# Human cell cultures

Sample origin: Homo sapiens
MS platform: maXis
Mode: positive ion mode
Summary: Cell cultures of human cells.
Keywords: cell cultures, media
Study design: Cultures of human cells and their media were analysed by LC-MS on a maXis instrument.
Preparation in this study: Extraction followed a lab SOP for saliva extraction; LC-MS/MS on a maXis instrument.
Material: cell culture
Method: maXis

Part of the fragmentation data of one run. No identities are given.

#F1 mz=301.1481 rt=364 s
[105.0746, 0.68] [208.2207, 0.69] [213.0421, 0.55] [233.0682, 0.60] [235.8959, 1.00] [253.8683, 0.89] [255.8926, 0.20] [274.9563, 0.50] [277.9143, 0.52] [278.9386, 0.55]

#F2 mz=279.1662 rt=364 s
[149.0233, 1.00] [150.0356, 0.06] [167.0228, 0.06] [167.1469, 0.12] [186.9737, 0.12] [205.0947, 0.07] [251.8804, 0.05] [259.8716, 0.07] [261.8867, 0.02]

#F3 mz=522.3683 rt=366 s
[123.1139, 0.07] [124.9998, 0.07] [184.0746, 1.00] [184.1350, 0.09] [185.0646, 0.06] [185.0837, 0.08] [229.8957, 0.08] [239.0654, 0.07] [283.7939, 0.08] [301.1606, 0.08] [370.0734, 0.08] [492.2350, 0.13] [512.2149, 0.08] [522.3646, 0.53]

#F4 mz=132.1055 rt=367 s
[86.1002, 0.44] [90.0071, 0.22] [98.0168, 0.12] [101.0166, 0.20] [111.0221, 0.41] [113.9631, 0.13] [117.9580, 0.06] [124.9605, 0.11] [132.1022, 1.00]

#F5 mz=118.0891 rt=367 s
[107.9715, 0.18] [118.0892, 1.00]

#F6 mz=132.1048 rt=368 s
[86.0974, 0.77] [86.1199, 0.05] [91.9994, 0.06] [111.0194, 0.24] [112.0245, 0.11] [113.9677, 0.10] [115.9660, 0.12] [120.0103, 0.09] [121.0283, 0.12] [132.1045, 1.00]

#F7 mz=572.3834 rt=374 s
[86.0960, 0.54] [104.1119, 0.24] [114.0906, 0.26] [168.0757, 0.34] [184.0744, 1.00] [185.0758, 0.26] [243.8964, 0.27] [346.9384, 0.28] [382.4086, 0.21] [385.8964, 0.25] [509.0505, 0.26] [513.4873, 0.32] [537.4798, 0.28] [538.0186, 0.30]

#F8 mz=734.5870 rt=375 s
[112.0799, 0.10] [115.9615, 0.11] [184.0776, 1.00] [207.1152, 0.17] [274.7752, 0.11] [330.1745, 0.11] [367.9590, 0.14] [431.3127, 0.14] [508.0112, 0.11] [530.3191, 0.10] [639.3073, 0.11] [703.7662, 0.11] [731.6252, 0.12] [732.5425, 0.25]

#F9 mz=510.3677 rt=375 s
[104.1100, 0.13] [183.9958, 0.17] [184.0749, 1.00] [185.0771, 0.14] [186.0741, 0.15] [229.1352, 0.16] [339.0738, 0.14] [369.9028, 0.17] [432.6861, 0.13] [481.7690, 0.11] [486.1297, 0.10] [492.3546, 0.16] [494.3710, 0.13] [508.3799, 0.13]

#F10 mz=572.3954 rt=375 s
[184.0483, 0.50] [184.0744, 0.78] [204.0543, 0.46] [233.1181, 0.93] [235.1764, 0.50] [245.9259, 0.53] [299.9334, 0.55] [306.9087, 0.57] [361.2777, 0.48] [373.9506, 0.66] [508.0580, 0.51] [527.9410, 0.63] [528.5361, 1.00] [531.1537, 0.48]

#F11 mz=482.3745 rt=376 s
[86.0939, 0.13] [101.0916, 0.14] [104.1090, 1.00] [181.0306, 0.18] [184.0773, 0.22] [184.1131, 0.12] [222.9881, 0.11] [267.8327, 0.11] [274.9275, 0.13] [297.1335, 0.11] [348.9669, 0.13] [399.0740, 0.10] [447.2433, 0.14] [480.3376, 0.95]

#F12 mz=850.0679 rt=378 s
[181.0993, 0.25] [231.0527, 0.35] [245.0756, 0.27] [372.1608, 0.35] [479.2493, 0.29] [577.4992, 0.26] [605.4076, 0.30] [769.1592, 0.46] [802.3024, 0.58] [807.2083, 0.35] [807.9969, 1.00] [841.3082, 0.65] [846.6014, 0.29] [850.0746, 0.29]
